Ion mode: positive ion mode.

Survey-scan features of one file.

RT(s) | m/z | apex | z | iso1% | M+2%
433 | 285.221 | 1.8e4 | 1 | 19 | -
433 | 359.151 | 1.7e4 | 1 | 23 | -
433 | 325.201 | 1.1e4 | 1 | 34 | 25
433 | 409.165 | 5.9e3 | 1 | 25 | -
433 | 267.210 | 5.2e3 | - | - | -
433 | 347.195 | 6.9e3 | 1 | 21 | -
433 | 343.288 | 4.1e3 | - | - | -
433 | 752.514 | 3.5e3 | - | - | -
433 | 282.635 | 1.3e4 | - | - | -
433 | 383.277 | 3.9e3 | - | - | -
433 | 565.263 | 3.6e3 | - | - | -
433 | 709.492 | 3.6e3 | - | - | -
433 | 725.554 | 2.3e4 | 1 | 37 | 22
433 | 461.235 | 2.1e4 | 1 | 22 | -
433 | 735.415 | 2.0e4 | 1 | 37 | 11
433 | 445.269 | 1.2e4 | 1 | 21 | -
433 | 484.252 | 7.5e3 | - | - | -
433 | 300.289 | 7.2e3 | 1 | 22 | -
433 | 448.316 | 6.4e3 | - | - | -
433 | 261.646 | 5.3e3 | - | - | -
433 | 502.260 | 5.1e3 | 1 | 28 | -
433 | 567.275 | 4.6e3 | - | - | -
433 | 377.266 | 4.3e3 | 1 | 34 | -
433 | 261.133 | 4.2e3 | - | - | -
433 | 546.354 | 4.0e3 | 1 | 34 | -
433 | 969.591 | 3.3e3 | 1 | 46 | -
434 | 294.315 | 2.5e4 | 1 | 21 | -
434 | 337.274 | 1.8e4 | 1 | 21 | -
434 | 466.832 | 1.7e4 | 1 | 28 | -
434 | 263.237 | 1.3e4 | 1 | 18 | -
434 | 522.248 | 1.2e4 | 1 | 29 | 43
434 | 485.303 | 1.2e4 | 2 | 51 | -
434 | 355.285 | 8.7e3 | - | - | -
434 | 312.326 | 7.4e3 | - | - | -
434 | 388.393 | 7.4e3 | 1 | 28 | -
434 | 429.779 | 5.0e3 | 2 | 46 | -
434 | 534.302 | 4.8e3 | 1 | 45 | 29
434 | 450.328 | 4.7e3 | 1 | 28 | -
434 | 427.307 | 4.5e3 | - | - | -
434 | 392.293 | 4.5e3 | - | - | -
434 | 486.302 | 3.8e3 | 2 | 44 | -
434 | 282.143 | 3.4e3 | - | - | -
434 | 245.224 | 6.6e3 | - | - | -
434 | 439.236 | 5.2e3 | 1 | 31 | -
434 | 341.305 | 1.6e4 | 1 | 23 | -
434 | 530.356 | 6.5e3 | 1 | 27 | -
434 | 283.137 | 5.0e3 | - | - | -
434 | 392.288 | 4.5e3 | - | - | -
435 | 508.373 | 2.6e4 | - | - | -
435 | 564.261 | 1.2e4 | - | - | -
435 | 441.781 | 6.6e3 | 2 | 50 | -
435 | 733.400 | 6.4e3 | 1 | 48 | -
435 | 274.673 | 5.0e3 | 2 | 31 | -
435 | 287.236 | 1.5e4 | - | - | -
435 | 463.239 | 1.5e4 | 1 | 23 | -
435 | 343.194 | 7.0e3 | - | - | -
435 | 269.227 | 5.1e3 | - | - | -
435 | 354.293 | 4.7e3 | - | - | -
435 | 201.132 | 4.2e3 | 2 | 44 | -
435 | 478.386 | 4.8e3 | - | - | -
435 | 790.555 | 3.8e3 | - | - | -
436 | 417.236 | 3.5e3 | - | - | -
436 | 282.281 | 6.2e3 | - | - | -
436 | 445.120 | 6.1e3 | 1 | 41 | -
436 | 570.275 | 3.3e3 | - | - | -
436 | 282.277 | 5.8e3 | - | - | -
436 | 496.339 | 4.4e3 | - | - | -
437 | 508.305 | 1.4e4 | - | - | -
437 | 317.180 | 1.3e4 | 1 | 20 | -
437 | 534.359 | 6.9e3 | 1 | 29 | -
437 | 197.173 | 1.6e4 | - | - | -
437 | 335.150 | 7.6e3 | 1 | 18 | -
438 | 538.344 | 3.7e3 | - | - | -
438 | 751.412 | 9.0e3 | - | - | -
438 | 265.650 | 6.6e3 | 2 | 28 | -
438 | 229.139 | 5.6e3 | - | - | -
438 | 487.249 | 3.8e3 | - | - | -
439 | 530.295 | 3.9e3 | - | - | -
439 | 514.325 | 2.4e4 | - | - | -
439 | 399.323 | 4.6e3 | - | - | -
439 | 492.572 | 4.5e3 | - | - | -
439 | 340.393 | 7.2e3 | - | - | -
439 | 460.270 | 4.0e3 | - | - | -
440 | 319.194 | 1.8e4 | 1 | 18 | -
440 | 189.130 | 1.3e4 | 2 | 40 | -
440 | 206.108 | 1.1e4 | - | - | -
440 | 393.228 | 1.0e4 | 1 | 24 | -
440 | 265.250 | 5.7e3 | - | - | -
440 | 551.393 | 5.6e3 | 2 | 61 | -
440 | 339.285 | 4.6e3 | - | - | -
440 | 207.105 | 4.4e3 | 2 | 31 | -
440 | 461.216 | 4.1e3 | - | - | -
440 | 442.786 | 4.1e3 | - | - | -
440 | 772.592 | 3.7e3 | - | - | -
440 | 423.259 | 1.4e4 | 1 | 35 | -
440 | 456.226 | 1.2e4 | 1 | 21 | -
440 | 508.436 | 8.9e3 | 1 | 34 | -
440 | 366.269 | 8.5e3 | 2 | 62 | -
440 | 536.408 | 7.5e3 | - | - | -
440 | 326.305 | 7.3e3 | 1 | 24 | -
440 | 539.162 | 7.0e3 | 1 | 38 | 45
440 | 411.202 | 6.6e3 | - | - | -
440 | 507.218 | 5.7e3 | - | - | -
440 | 360.220 | 4.5e3 | - | - | -
440 | 523.187 | 4.3e3 | - | - | -
440 | 650.442 | 3.7e3 | 1 | 35 | -
440 | 393.233 | 9.5e3 | 1 | 26 | -
440 | 246.228 | 9.4e3 | - | - | -
440 | 229.142 | 5.6e3 | - | - | -
440 | 538.340 | 4.1e3 | - | - | -
440 | 399.260 | 3.9e3 | - | - | -
440 | 303.660 | 3.5e3 | - | - | -
441 | 427.285 | 2.0e4 | - | - | -
441 | 335.159 | 4.2e3 | - | - | -
441 | 311.255 | 3.5e3 | - | - | -
441 | 229.139 | 5.4e3 | - | - | -
441 | 752.516 | 4.0e3 | - | - | -
442 | 384.306 | 3.4e3 | - | - | -
442 | 344.262 | 7.2e3 | 1 | 21 | -
443 | 472.361 | 5.3e3 | - | - | -
443 | 201.975 | 3.3e3 | - | - | -
443 | 709.493 | 4.0e3 | - | - | -
443 | 299.258 | 3.9e3 | - | - | -
443 | 437.195 | 5.1e3 | 1 | 29 | -
444 | 184.985 | 9.4e3 | - | - | -
444 | 229.142 | 6.3e3 | - | - | -
444 | 305.247 | 4.4e3 | - | - | -
444 | 186.981 | 3.9e3 | - | - | -
444 | 552.330 | 3.9e3 | - | - | -
444 | 751.391 | 5.0e3 | - | - | -
444 | 337.104 | 4.7e3 | - | - | -
444 | 461.284 | 3.3e3 | - | - | -
444 | 735.418 | 2.6e4 | 1 | 38 | 10
444 | 496.339 | 1.1e4 | 1 | 25 | -
444 | 217.104 | 7.6e3 | - | - | -
444 | 478.329 | 4.6e3 | 1 | 26 | -
445 | 516.389 | 3.8e3 | - | - | -
445 | 166.107 | 3.6e3 | - | - | -
446 | 515.350 | 3.8e3 | - | - | -
446 | 538.386 | 8.3e3 | 1 | 24 | -
446 | 514.328 | 8.3e3 | - | - | -
446 | 308.189 | 4.7e3 | - | - | -
446 | 730.525 | 3.6e3 | - | - | -
447 | 560.379 | 4.8e3 | - | - | -
447 | 452.172 | 4.3e3 | - | - | -
447 | 563.347 | 3.4e3 | - | - | -
448 | 329.577 | 2.0e4 | 1 | 11 | -
448 | 383.166 | 1.2e4 | 1 | 25 | -
448 | 768.566 | 1.1e4 | - | - | -
448 | 811.603 | 1.1e4 | - | - | -
448 | 435.182 | 1.0e4 | 1 | 26 | -
448 | 717.414 | 8.8e3 | 1 | 47 | 29
448 | 794.582 | 7.5e3 | 1 | 35 | -
448 | 754.538 | 6.7e3 | 1 | 33 | -
448 | 115.054 | 5.9e3 | - | - | -
448 | 540.342 | 5.6e3 | - | - | -
448 | 790.557 | 5.1e3 | - | - | -
448 | 766.567 | 4.8e3 | - | - | -
448 | 283.206 | 4.5e3 | - | - | -
448 | 453.158 | 4.3e3 | 1 | 28 | -
448 | 467.118 | 4.3e3 | 1 | 35 | -
448 | 723.434 | 4.2e3 | - | - | -
448 | 736.394 | 4.0e3 | - | - | -
448 | 273.186 | 3.8e3 | - | - | -
448 | 737.382 | 3.6e3 | - | - | -
448 | 175.148 | 3.6e3 | - | - | -
448 | 536.406 | 3.6e3 | - | - | -
448 | 293.226 | 1.7e4 | 1 | 23 | -
448 | 259.170 | 6.2e3 | 1 | 23 | -
448 | 247.170 | 6.0e3 | - | - | -
448 | 128.061 | 5.3e3 | - | - | -
448 | 245.154 | 4.9e3 | - | - | -
448 | 233.152 | 4.1e3 | - | - | -
448 | 382.164 | 3.9e3 | - | - | -
448 | 769.552 | 3.3e3 | - | - | -
448 | 746.577 | 1.0e4 | - | - | -
448 | 247.167 | 5.6e3 | - | - | -
448 | 744.593 | 5.2e3 | - | - | -
448 | 752.521 | 5.1e3 | - | - | -
448 | 383.277 | 4.5e3 | - | - | -
448 | 419.204 | 3.4e3 | - | - | -
448 | 207.136 | 3.3e3 | - | - | -
449 | 305.247 | 2.2e4 | 1 | 19 | -
449 | 538.345 | 4.7e3 | - | - | -
449 | 522.351 | 3.4e3 | - | - | -
449 | 562.425 | 6.4e3 | 1 | 36 | -
449 | 480.342 | 5.9e3 | 1 | 24 | -
449 | 166.104 | 3.8e3 | - | - | -
449 | 746.587 | 1.0e4 | - | - | -
450 | 679.415 | 7.4e3 | 1 | 38 | -
450 | 754.527 | 3.6e3 | - | - | -
450 | 229.139 | 6.3e3 | - | - | -
450 | 142.984 | 5.2e3 | - | - | -
450 | 133.063 | 4.4e3 | - | - | -
450 | 332.334 | 1.4e4 | - | - | -
450 | 241.883 | 8.4e3 | - | - | -
450 | 310.310 | 7.0e3 | - | - | -
450 | 151.034 | 6.5e3 | - | - | -
450 | 77.038 | 4.9e3 | - | - | -
450 | 100.111 | 3.9e3 | - | - | -
